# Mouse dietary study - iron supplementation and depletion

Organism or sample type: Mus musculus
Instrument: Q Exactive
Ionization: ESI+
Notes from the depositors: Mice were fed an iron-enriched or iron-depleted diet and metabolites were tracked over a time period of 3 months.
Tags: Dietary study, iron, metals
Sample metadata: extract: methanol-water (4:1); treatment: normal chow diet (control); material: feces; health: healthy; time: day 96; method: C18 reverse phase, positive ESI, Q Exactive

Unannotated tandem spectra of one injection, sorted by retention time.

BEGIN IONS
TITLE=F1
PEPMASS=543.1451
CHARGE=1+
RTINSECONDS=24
84.0816 3
118.0872 2
201.0366 5
203.0529 9
275.0749 6
345.0804 2
363.0905 51
363.1368 2
381.1013 28
543.1518 100
END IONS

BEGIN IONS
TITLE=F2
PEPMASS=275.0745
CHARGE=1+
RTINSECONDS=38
84.0814 4
115.0369 19
116.0710 2
125.0710 5
133.0311 1
139.0371 3
159.0279 100
257.0648 2
257.0955 1
275.0737 67
END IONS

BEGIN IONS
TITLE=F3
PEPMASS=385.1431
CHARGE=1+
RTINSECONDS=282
124.0760 13
138.0916 2
180.1021 100
303.1705 29
END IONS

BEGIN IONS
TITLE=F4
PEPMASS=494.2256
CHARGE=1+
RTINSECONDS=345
116.0710 2
147.0657 3
184.0735 2
202.0841 62
313.1523 6
325.1513 8
369.1424 11
494.2263 100
END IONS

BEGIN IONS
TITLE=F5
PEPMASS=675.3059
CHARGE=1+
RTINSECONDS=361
122.0604 2
166.0863 2
179.0950 2
180.1021 100
204.0332 2
303.1708 4
305.1856 3
345.1815 6
383.1274 79
470.2657 16
END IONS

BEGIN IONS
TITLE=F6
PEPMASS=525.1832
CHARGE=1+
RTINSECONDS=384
105.9519 4
151.1558 4
385.2900 5
394.1480 5
409.2049 17
420.2917 4
427.2158 69
445.2267 100
463.2337 6
525.1888 30
END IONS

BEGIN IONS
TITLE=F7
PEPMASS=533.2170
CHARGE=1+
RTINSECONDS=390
142.9388 100
413.2666 13
417.2395 2
435.2510 1
533.2180 24
END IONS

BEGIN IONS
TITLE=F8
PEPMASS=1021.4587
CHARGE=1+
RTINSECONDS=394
91.9222 6
142.9388 96
235.9130 3
374.2762 3
413.2658 22
431.2786 3
515.2052 2
533.2163 100
582.3078 3
923.4927 3
END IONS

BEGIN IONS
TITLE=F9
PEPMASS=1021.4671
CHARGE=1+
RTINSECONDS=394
91.9237 4
142.9388 100
205.8635 3
205.8830 3
413.2663 21
515.2005 5
533.2165 100
533.2981 5
551.2260 5
1010.4119 3
END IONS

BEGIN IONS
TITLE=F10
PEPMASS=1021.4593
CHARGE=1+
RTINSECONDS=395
91.9209 7
91.9258 5
142.9386 88
262.9320 5
360.0376 6
402.7534 6
413.2664 22
533.2158 100
760.9432 6
970.6562 8
END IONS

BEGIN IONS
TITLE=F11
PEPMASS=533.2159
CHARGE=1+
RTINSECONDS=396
142.9388 100
413.2666 12
417.2397 2
533.2165 24
END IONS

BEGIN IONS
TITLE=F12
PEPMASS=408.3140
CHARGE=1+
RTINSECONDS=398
159.1170 6
199.1485 4
213.1635 7
241.1944 4
319.2431 4
337.2535 7
354.2514 10
355.2635 100
372.2617 6
373.2740 26
END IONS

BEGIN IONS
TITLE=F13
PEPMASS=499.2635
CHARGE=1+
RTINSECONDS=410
90.9773 37
159.1175 1
355.2636 1
417.2385 2
431.2774 45
435.2472 2
453.2594 100
472.3032 1
494.2841 2
END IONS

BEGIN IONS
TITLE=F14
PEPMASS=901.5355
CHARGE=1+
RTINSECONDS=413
411.2210 18
429.2314 25
435.2452 3
447.2423 77
465.2528 100
483.2637 3
493.2470 3
511.2604 4
855.5295 45
873.5339 7
END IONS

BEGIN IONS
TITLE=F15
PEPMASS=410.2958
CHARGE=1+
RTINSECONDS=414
269.1910 6
297.2205 4
303.2110 4
311.2376 4
321.2215 16
339.2322 36
356.2664 3
357.2427 100
375.2536 5
410.2921 8
END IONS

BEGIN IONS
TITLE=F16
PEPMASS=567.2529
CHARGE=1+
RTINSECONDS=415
90.9773 16
154.0074 5
158.9651 6
188.9690 5
221.8062 4
226.9517 7
330.3793 5
453.2593 100
478.6917 5
521.2473 74
END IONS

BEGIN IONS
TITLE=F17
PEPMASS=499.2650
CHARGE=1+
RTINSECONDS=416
75.0272 2
90.9773 47
158.9644 5
226.9521 4
338.1894 2
431.2766 42
435.2485 2
453.1947 4
453.2591 100
494.2873 2
END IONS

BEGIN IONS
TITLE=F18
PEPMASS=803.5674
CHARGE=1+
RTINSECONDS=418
159.1172 5
213.1280 4
213.1647 4
281.2268 5
305.2264 4
323.2371 11
341.2479 100
355.2639 11
359.2585 29
373.2717 6
END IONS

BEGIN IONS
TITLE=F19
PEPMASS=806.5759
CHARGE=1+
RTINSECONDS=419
135.1168 3
213.1635 4
259.1712 3
281.2277 3
323.2362 12
341.2478 100
342.2511 6
359.2590 46
377.2680 9
412.3072 10
END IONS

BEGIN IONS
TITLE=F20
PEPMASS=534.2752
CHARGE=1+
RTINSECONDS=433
262.9229 7
330.9114 2
411.2222 9
429.2311 24
447.2423 45
465.2530 100
483.2636 22
488.2665 5
493.2485 12
511.2580 13
END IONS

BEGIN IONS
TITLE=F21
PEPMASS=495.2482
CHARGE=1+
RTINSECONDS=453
120.9665 100
397.2718 21
495.2487 41
END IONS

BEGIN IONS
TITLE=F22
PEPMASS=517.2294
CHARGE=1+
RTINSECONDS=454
124.9379 12
142.9483 73
397.2725 1
517.2308 100
END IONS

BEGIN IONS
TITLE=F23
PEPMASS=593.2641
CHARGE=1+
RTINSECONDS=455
180.1018 29
303.1718 9
395.2269 18
413.2368 95
431.2469 100
449.2580 48
454.2611 5
511.2133 83
529.2245 72
552.2414 6
END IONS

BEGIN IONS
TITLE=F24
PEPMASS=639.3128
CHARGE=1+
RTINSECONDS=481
210.0513 6
212.0662 25
224.0659 100
313.1530 17
315.1686 11
335.1342 85
337.1501 27
347.1353 30
619.3066 7
639.3121 36
END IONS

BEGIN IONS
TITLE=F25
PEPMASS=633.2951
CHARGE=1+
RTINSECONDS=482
224.0604 19
329.1165 27
331.1334 12
347.1282 100
349.1436 65
365.1377 14
367.1556 23
454.2016 16
508.2131 41
633.2936 57
END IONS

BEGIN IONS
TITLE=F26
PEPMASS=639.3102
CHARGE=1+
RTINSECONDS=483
165.0908 7
212.0658 31
224.0660 100
313.1521 18
315.1690 11
335.1345 93
337.1505 27
347.1340 32
619.3021 7
639.3130 38
END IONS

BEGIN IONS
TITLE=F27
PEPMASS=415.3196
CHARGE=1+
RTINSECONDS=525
81.0708 9
95.0860 16
107.0859 10
119.0859 100
147.1171 10
161.1328 15
201.1633 10
203.1805 10
215.1797 17
415.3177 51
END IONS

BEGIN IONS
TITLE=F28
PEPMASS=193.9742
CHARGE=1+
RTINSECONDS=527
111.9688 31
130.0171 70
135.0444 100
161.9906 19
170.9581 39
170.9730 40
END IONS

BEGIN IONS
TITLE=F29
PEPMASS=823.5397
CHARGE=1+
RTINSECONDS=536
208.9874 3
359.4380 3
395.2259 6
413.2355 38
431.2480 60
449.2582 100
467.2674 13
468.0980 3
823.5393 52
END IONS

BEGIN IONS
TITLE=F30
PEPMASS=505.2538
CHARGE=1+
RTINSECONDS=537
91.9233 1
412.2306 4
419.2519 1
437.2644 100
505.2526 11
END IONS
